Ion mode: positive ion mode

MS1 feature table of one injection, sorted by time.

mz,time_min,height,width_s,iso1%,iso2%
189.015,31.42,1.7e4,219,-,-
241.074,31.42,1.3e4,29,-,-
142.097,31.42,8.3e3,13,-,-
380.037,31.45,1.5e4,33,-,-
189.018,31.45,1.2e4,31,-,-
640.285,31.45,5.7e3,15,-,-
541.281,31.49,3.3e4,79,-,-
812.418,31.49,1.2e4,21,-,-
382.029,31.56,1.9e4,17,-,-
249.206,31.56,1.7e4,23,-,-
308.000,31.56,1.7e4,31,-,-
469.347,31.56,1.1e4,53,-,-
142.097,31.56,7.0e3,27,-,-
541.273,31.59,8.8e3,17,-,-
379.044,31.59,7.2e3,23,-,-
304.645,31.59,6.6e3,38,-,-
117.589,31.63,1.2e4,71,-,-
223.503,31.63,1.0e4,25,-,-
610.305,31.63,9.2e3,101,-,-
315.093,31.66,1.5e4,73,-,-
1146.752,31.66,1.2e4,12,-,-
188.016,31.69,2.0e4,107,-,-
726.345,31.69,1.1e4,33,-,-
391.283,31.69,1.0e4,10,-,-
304.636,31.73,1.1e4,90,-,-
117.590,31.73,1.1e4,55,-,-
559.362,31.73,1.0e4,40,-,-
834.406,31.73,9.2e3,12,-,-
382.029,31.77,2.2e4,17,-,-
188.019,31.77,2.1e4,65,-,-
539.620,31.77,1.6e4,17,-,-
811.878,31.77,1.2e4,35,-,-
641.270,31.80,1.6e4,44,-,-
143.118,31.80,1.3e4,23,-,-
1123.718,31.83,8.3e3,13,-,-
380.039,31.87,1.1e4,25,-,-
610.211,31.87,9.6e3,19,-,-
495.113,31.98,1.2e4,53,-,-
379.043,31.98,1.0e4,27,-,-
1133.738,31.98,8.6e3,15,-,-
